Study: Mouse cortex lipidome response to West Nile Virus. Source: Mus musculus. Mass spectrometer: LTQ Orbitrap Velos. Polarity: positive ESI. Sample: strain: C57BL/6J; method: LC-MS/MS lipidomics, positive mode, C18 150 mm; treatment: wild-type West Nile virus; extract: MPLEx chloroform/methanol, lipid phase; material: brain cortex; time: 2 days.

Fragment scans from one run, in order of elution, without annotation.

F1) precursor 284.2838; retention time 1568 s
mz,intensity
247.280,5
248.186,51
249.174,48
266.215,89
267.184,100

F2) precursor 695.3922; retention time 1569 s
mz,intensity
117.091,12
165.030,16
184.073,36
241.063,8
297.123,10
353.186,100
525.215,31
581.278,83
596.432,9
637.340,70

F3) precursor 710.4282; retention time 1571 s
mz,intensity
612.499,5
637.443,100
692.473,6

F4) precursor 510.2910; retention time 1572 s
mz,intensity
167.979,48
449.239,100
510.292,61

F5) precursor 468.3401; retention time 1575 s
mz,intensity
294.315,54
295.318,36
296.322,100
312.325,17
313.329,14
314.332,40
393.296,4
394.297,13
450.323,23
468.334,18

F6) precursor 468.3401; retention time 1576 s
mz,intensity
313.318,8
314.335,11
413.206,4
425.370,7
449.357,23
450.349,100

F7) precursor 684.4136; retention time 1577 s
mz,intensity
418.097,7
429.062,11
543.550,100
586.517,6
626.370,6
627.275,7
628.291,16
638.466,7
639.336,77
666.447,23

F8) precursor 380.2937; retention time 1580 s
mz,intensity
212.063,4
268.147,75
324.327,42
362.437,3
380.298,100

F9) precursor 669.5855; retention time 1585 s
mz,intensity
301.159,21
483.368,23
503.490,16
528.590,28
546.544,23
571.488,41
613.351,100
627.473,40
651.384,41
652.260,51

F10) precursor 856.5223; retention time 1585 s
mz,intensity
184.073,100
310.310,5
341.304,17
769.472,11

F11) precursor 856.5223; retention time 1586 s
mz,intensity
341.262,5
679.468,7
697.475,6
715.618,15
769.466,23
797.436,11
812.696,8
813.558,11
820.490,19
838.519,100

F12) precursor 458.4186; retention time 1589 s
mz,intensity
395.308,28
413.266,100
440.297,12
441.359,13

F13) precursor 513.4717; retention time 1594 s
mz,intensity
230.067,100
427.975,10
441.389,7
450.329,7
452.499,7
455.306,11
468.368,11
477.432,7
495.404,25
496.486,16

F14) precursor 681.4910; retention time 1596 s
mz,intensity
341.287,84
397.158,44
424.347,30
461.470,33
466.116,24
520.243,33
561.553,25
638.330,49
652.253,70
663.440,100

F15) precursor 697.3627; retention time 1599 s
mz,intensity
120.966,14
184.073,8
265.255,5
555.400,5
577.516,50
581.248,5
599.499,45
637.303,100
638.307,6
653.378,5

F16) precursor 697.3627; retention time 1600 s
mz,intensity
430.323,4
574.544,7
599.635,100
623.139,7
637.249,18
638.410,13
653.468,5
655.354,4
679.277,8
688.424,4

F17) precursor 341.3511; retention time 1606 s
mz,intensity
253.215,40
257.320,28
263.208,23
267.291,97
269.191,42
277.989,29
281.271,37
285.275,68
323.212,100
324.227,73

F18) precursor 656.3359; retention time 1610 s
mz,intensity
297.291,31
315.189,31
341.319,41
371.272,69
417.320,35
557.528,42
558.647,40
570.609,52
598.537,45
638.454,100

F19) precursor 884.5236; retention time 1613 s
mz,intensity
178.087,4
184.073,100
185.077,8
341.304,23
359.145,6
513.230,6
699.512,7
717.450,17
797.504,69
866.496,5

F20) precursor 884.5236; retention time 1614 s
mz,intensity
624.402,5
699.546,38
743.621,7
797.467,100
825.617,14
841.631,6
848.576,11
852.698,7
865.978,13
866.598,56

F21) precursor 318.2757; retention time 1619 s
mz,intensity
97.072,17
157.112,22
177.217,17
208.894,32
232.955,18
255.203,85
273.325,46
286.147,29
299.966,71
301.212,100

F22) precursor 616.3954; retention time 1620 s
mz,intensity
225.182,13
280.109,4
312.293,6
392.302,100
531.264,5
534.276,9
598.332,10

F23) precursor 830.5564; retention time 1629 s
mz,intensity
183.983,19
478.434,6
674.493,17
689.534,11
690.471,18
794.580,25
812.529,100
813.292,6

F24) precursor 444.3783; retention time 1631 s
mz,intensity
309.131,13
345.420,13
384.282,13
385.326,13
388.316,19
399.210,27
400.122,16
426.306,100
427.382,71
428.325,20

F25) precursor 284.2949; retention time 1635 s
mz,intensity
247.232,6
248.203,34
249.208,53
266.218,55
267.212,100
284.299,38

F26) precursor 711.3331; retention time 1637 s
mz,intensity
398.114,32
409.183,42
442.273,48
612.621,98
613.463,82
651.397,43
667.392,44
669.814,47
683.912,47
693.546,100

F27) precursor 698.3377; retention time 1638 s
mz,intensity
329.098,5
541.158,12
542.159,31
597.218,22
598.222,100
653.279,6
654.284,85

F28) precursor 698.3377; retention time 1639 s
mz,intensity
452.361,6
471.288,8
600.562,28
601.635,7
612.416,7
654.369,100
655.573,14
656.472,9
667.604,7
681.428,18

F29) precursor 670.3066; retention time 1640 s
mz,intensity
283.162,24
341.358,100
395.293,33
432.325,25
604.330,31
609.007,29
622.399,24
625.383,27
636.079,24
648.983,36

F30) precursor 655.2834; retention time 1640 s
mz,intensity
329.097,5
330.099,7
331.092,7
410.066,5
411.060,10
542.159,16
543.157,49
598.222,15
599.220,100
655.283,46

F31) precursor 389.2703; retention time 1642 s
mz,intensity
170.101,13
186.227,6
206.069,28
250.274,4
306.260,55
372.257,100

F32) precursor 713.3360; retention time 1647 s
mz,intensity
373.230,58
439.666,72
592.663,44
615.540,87
653.462,60
654.691,41
669.526,70
694.481,76
695.592,100
696.356,41

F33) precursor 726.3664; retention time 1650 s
mz,intensity
184.105,5
341.239,4
469.410,4
605.695,12
627.559,100
628.618,27
682.541,4

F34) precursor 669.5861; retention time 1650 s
mz,intensity
280.289,30
298.298,36
305.181,32
306.182,25
332.296,13
354.263,13
369.399,14
611.568,100
613.328,38
651.485,39

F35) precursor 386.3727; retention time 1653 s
mz,intensity
109.064,82
115.120,67
128.953,90
243.250,69
256.209,76
274.158,100
321.242,73

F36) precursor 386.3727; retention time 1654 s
mz,intensity
143.145,26
281.176,28
282.299,14
301.044,12
312.267,14
329.171,49
330.241,100
340.124,11
341.137,48
354.355,18

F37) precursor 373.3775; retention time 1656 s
mz,intensity
102.026,8
128.952,10
129.908,9
163.979,9
169.085,13
187.096,43
210.148,9
234.945,8
313.187,9
357.136,100

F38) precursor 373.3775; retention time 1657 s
mz,intensity
163.139,17
187.126,100
284.246,18
298.065,32
315.025,23
329.135,17
345.051,34
355.375,74
356.261,35
357.255,48

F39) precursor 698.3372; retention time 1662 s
mz,intensity
508.217,9
527.685,6
547.087,7
577.677,8
599.616,100
600.674,20
642.556,11
653.350,93
654.629,7
680.390,9

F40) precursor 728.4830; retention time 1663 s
mz,intensity
183.949,100
605.384,16
684.358,6
685.312,19
710.512,4
711.419,5

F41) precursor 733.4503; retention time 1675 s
mz,intensity
184.021,65
467.349,32
613.370,41
635.489,45
645.382,38
674.415,36
675.422,48
686.650,44
689.279,60
715.378,100

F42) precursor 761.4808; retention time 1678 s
mz,intensity
135.080,11
151.075,28
184.073,100
185.076,12
191.142,99
207.137,27

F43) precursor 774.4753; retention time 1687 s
mz,intensity
496.397,13
589.743,16
633.564,34
639.621,9
674.440,11
676.590,36
687.562,11
731.491,15
742.576,16
756.573,100

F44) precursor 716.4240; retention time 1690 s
mz,intensity
207.100,72
285.199,13
410.123,100
510.375,13
548.189,83
604.183,26
628.241,17
631.290,14
660.312,43
698.510,20

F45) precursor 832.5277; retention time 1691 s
mz,intensity
492.267,9
655.541,10
673.575,15
691.538,26
734.524,9
745.599,12
773.491,8
789.549,20
796.561,12
814.532,100

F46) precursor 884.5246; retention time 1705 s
mz,intensity
125.000,4
184.073,100
341.303,26
359.142,5
513.233,7
699.521,5
701.485,5
717.446,9
797.507,61
866.491,6

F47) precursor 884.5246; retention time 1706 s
mz,intensity
681.586,8
699.615,52
717.498,11
797.494,100
825.541,19
848.543,12
852.597,8
866.513,79
867.405,10
884.522,77

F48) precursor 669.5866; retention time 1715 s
mz,intensity
341.318,50
392.268,48
393.388,42
413.251,43
528.389,44
571.537,45
584.220,100
594.984,48
613.485,95
651.480,60

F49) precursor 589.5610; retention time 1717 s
mz,intensity
306.345,100
350.349,5
405.405,5
425.522,9
465.307,5
491.501,8
526.393,10
559.369,10
571.395,6
572.547,10

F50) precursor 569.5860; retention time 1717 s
mz,intensity
284.294,50
285.297,100
286.301,53
326.926,4

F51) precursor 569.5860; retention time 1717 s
mz,intensity
284.273,48
285.262,100
286.279,49

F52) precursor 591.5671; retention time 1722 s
mz,intensity
279.256,13
306.283,25
307.282,48
308.263,34
450.465,15
505.787,24
531.428,17
573.481,100
574.500,62
582.541,20

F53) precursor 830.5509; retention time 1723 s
mz,intensity
184.001,15
362.235,6
496.379,12
771.532,5
794.565,11
812.614,100

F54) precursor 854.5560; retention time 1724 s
mz,intensity
183.962,15
478.374,5
496.331,7
636.451,6
713.569,16
752.616,5
795.438,12
811.565,7
818.549,12
836.491,100

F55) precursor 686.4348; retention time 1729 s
mz,intensity
402.166,7
403.372,23
545.475,100
546.620,25
601.001,6
623.643,20
626.522,8
634.923,6
668.527,5
670.556,8

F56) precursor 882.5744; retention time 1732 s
mz,intensity
183.951,11
697.546,21
766.482,7
846.563,41
864.559,100
865.256,4

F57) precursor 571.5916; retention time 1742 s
mz,intensity
341.298,51
383.103,79
404.347,53
466.294,100
485.482,49
487.258,53
513.525,44
535.274,76
536.468,43
554.368,52

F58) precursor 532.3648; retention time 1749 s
mz,intensity
120.966,5
128.954,5
191.142,12
195.001,6
213.124,14
319.109,14
369.334,16
375.171,100
431.233,21
489.295,33

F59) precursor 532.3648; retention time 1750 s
mz,intensity
431.266,15
471.329,20
487.259,100
489.304,27
514.309,10
515.403,5

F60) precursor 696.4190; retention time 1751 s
mz,intensity
374.234,12
412.096,41
430.153,92
547.468,57
551.440,11
555.510,29
598.395,85
677.608,18
678.432,31
696.427,100
